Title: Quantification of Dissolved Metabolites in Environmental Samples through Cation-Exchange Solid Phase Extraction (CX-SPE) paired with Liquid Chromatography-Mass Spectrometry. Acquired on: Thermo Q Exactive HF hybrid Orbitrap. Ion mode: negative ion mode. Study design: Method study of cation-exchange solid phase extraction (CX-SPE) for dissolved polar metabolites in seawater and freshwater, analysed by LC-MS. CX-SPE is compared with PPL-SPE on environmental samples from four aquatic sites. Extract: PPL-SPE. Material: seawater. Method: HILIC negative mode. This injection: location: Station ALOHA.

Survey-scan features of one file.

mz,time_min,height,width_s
105.045,7.47,4.4e5,18
173.083,7.47,4.2e5,4
179.057,7.47,3.5e5,4
200.094,7.47,3.3e5,5
177.078,7.47,3.2e5,4
189.078,7.47,3.0e5,4
144.056,7.47,3.0e5,4
146.072,7.47,2.9e5,4
108.019,7.47,2.9e5,4
172.062,7.47,2.8e5,4
206.047,7.53,4.7e5,403
107.035,7.64,4.4e6,4
61.987,7.64,2.8e6,39
121.051,7.64,1.9e6,4
132.056,7.64,1.7e6,4
82.040,7.64,1.6e6,4
145.051,7.64,1.2e6,4
148.051,7.64,8.0e5,4
66.009,7.64,7.7e5,4
118.040,7.64,7.4e5,4
163.062,7.64,7.2e5,4
133.051,7.64,6.9e5,4
131.036,7.64,6.6e5,4
134.035,7.64,6.5e5,4
135.067,7.64,6.2e5,4
122.035,7.64,5.8e5,4
159.067,7.64,5.6e5,4
175.062,7.64,4.9e5,4
179.057,7.64,4.9e5,4
147.067,7.64,4.5e5,4
108.019,7.64,4.4e5,4
95.024,7.64,4.2e5,4
200.094,7.64,3.5e5,4
173.083,7.64,3.4e5,4
108.056,7.64,3.4e5,4
90.009,7.64,3.4e5,4
162.067,7.64,3.2e5,4
177.078,7.64,3.1e5,4
160.062,7.64,2.9e5,5
202.073,7.64,2.9e5,4
134.072,7.64,2.9e5,4
61.987,7.77,2.6e6,11
170.996,7.77,4.7e5,192
232.925,7.77,3.5e5,65
172.957,7.83,2.1e6,78
208.935,7.83,3.7e5,102
61.987,7.96,2.4e6,24
80.916,7.96,5.5e5,5
154.947,7.97,1.0e6,77
100.985,8.10,2.8e5,117
91.029,8.13,1.1e6,34
66.009,8.13,3.1e5,5
122.035,8.13,2.8e5,13
330.862,8.15,6.0e5,10
132.056,8.22,9.1e5,13
65.997,8.22,2.8e5,38
65.013,8.24,8.6e5,10
61.996,8.27,4.1e5,235
301.889,8.30,5.7e5,20
290.007,8.30,3.3e5,22
78.918,8.32,5.4e7,21
61.987,8.32,1.4e6,10
356.876,8.32,7.1e5,19
220.894,8.32,6.1e5,19
292.005,8.32,3.5e5,22
80.916,8.33,6.4e7,21
61.995,8.33,4.8e6,564
140.919,8.33,3.4e6,25
216.898,8.33,6.2e5,18
61.001,8.33,5.3e5,48
180.827,8.33,4.2e5,25
305.680,8.33,3.3e5,26
158.008,8.33,3.2e5,178
354.878,8.33,2.9e5,18
160.842,8.35,4.3e5,16
182.825,8.36,7.3e5,27
62.996,8.38,3.9e6,564
218.896,8.39,1.2e6,20
358.874,8.39,6.9e5,19
303.682,8.39,5.7e5,27
303.887,8.39,5.4e5,25
184.823,8.39,4.4e5,24
222.765,8.39,2.8e5,31
252.885,8.47,1.4e6,35
301.684,8.47,5.3e5,27
254.882,8.49,1.5e6,35
61.987,8.53,1.5e6,7
332.860,8.55,7.5e5,10
330.862,8.55,6.7e5,11
96.976,8.64,8.7e5,48
122.035,8.69,3.1e5,8
172.957,8.80,2.7e6,21
154.947,8.80,1.3e6,21
139.006,8.80,3.0e5,78
100.985,8.82,3.2e5,52
173.957,8.82,2.8e5,22
165.019,8.88,4.1e5,56
232.925,9.00,5.8e5,33
286.913,9.04,9.0e5,20
288.910,9.04,4.0e5,19
167.836,9.10,3.9e5,42
169.834,9.16,4.3e5,19
248.974,9.25,3.3e7,14
107.035,9.25,9.0e6,4
80.916,9.25,8.3e6,3
78.918,9.25,7.9e6,3
197.808,9.25,6.0e6,3
195.811,9.25,4.5e6,3
132.056,9.25,4.4e6,4
121.051,9.25,4.4e6,4
109.040,9.25,3.0e6,4
145.051,9.25,3.0e6,4
66.009,9.25,2.8e6,3
82.040,9.25,2.3e6,4
171.067,9.25,1.8e6,4
131.035,9.25,1.8e6,4
148.051,9.25,1.7e6,4
163.062,9.25,1.6e6,4
136.051,9.25,1.5e6,4
134.035,9.25,1.5e6,4
157.051,9.25,1.5e6,4
122.035,9.25,1.5e6,4
133.051,9.25,1.4e6,4
91.029,9.25,1.4e6,6
159.067,9.25,1.3e6,4
118.040,9.25,1.3e6,4
120.056,9.25,1.3e6,4
175.062,9.25,1.2e6,4
90.009,9.25,1.2e6,4
108.019,9.25,1.2e6,3
130.040,9.25,1.1e6,4
147.067,9.25,1.1e6,4
126.904,9.25,1.1e6,31
160.841,9.25,1.0e6,3
173.083,9.25,9.9e5,4
179.057,9.25,8.8e5,3
135.067,9.25,8.2e5,3
150.067,9.25,8.2e5,4
186.078,9.25,8.0e5,4
160.062,9.25,7.9e5,4
202.073,9.25,7.6e5,4
105.045,9.25,7.5e5,4
198.078,9.25,7.2e5,4
200.094,9.25,7.0e5,4
162.067,9.25,6.7e5,4
95.024,9.25,6.7e5,5
172.062,9.25,6.4e5,4
189.078,9.25,6.3e5,5
184.062,9.25,6.0e5,4
225.090,9.25,6.0e5,4
124.051,9.25,5.8e5,6
146.072,9.25,5.5e5,4
144.056,9.25,5.4e5,4
84.019,9.25,5.3e5,4
149.046,9.25,5.3e5,5
98.966,9.25,5.0e5,10
177.078,9.25,4.9e5,6
161.046,9.25,4.7e5,5
94.040,9.25,4.6e5,7
187.062,9.25,4.4e5,5
216.089,9.25,4.4e5,5
134.072,9.25,4.3e5,4
160.051,9.25,4.2e5,4
201.078,9.25,4.2e5,4
119.024,9.25,4.2e5,6
190.073,9.25,4.1e5,4
108.056,9.25,4.1e5,6
111.019,9.25,4.0e5,6
94.004,9.25,4.0e5,4
152.046,9.25,3.9e5,6
104.024,9.25,3.9e5,5
173.046,9.25,3.8e5,5
174.078,9.25,3.7e5,4
210.078,9.25,3.7e5,4
185.083,9.25,3.6e5,4
93.008,9.25,3.4e5,4
138.067,9.25,3.4e5,6
72.992,9.25,3.4e5,4
97.040,9.25,3.3e5,6
125.035,9.25,3.3e5,6
178.062,9.25,3.3e5,5
158.047,9.25,3.2e5,6
151.062,9.25,3.2e5,6
137.035,9.25,3.2e5,6
172.028,9.25,3.1e5,4
140.046,9.25,2.8e5,6
74.961,9.25,2.8e5,36
133.040,9.25,2.8e5,6
183.067,9.25,2.8e5,4
132.867,9.27,5.8e5,64
187.097,9.32,9.6e5,9
122.035,9.37,3.8e5,5
197.808,9.43,1.2e6,4
162.839,9.43,1.0e6,4
160.841,9.43,9.9e5,4
195.811,9.43,8.3e5,4
199.805,9.43,5.3e5,4
134.864,9.43,4.5e5,62
122.035,9.44,4.1e5,9
170.996,9.49,4.4e5,39
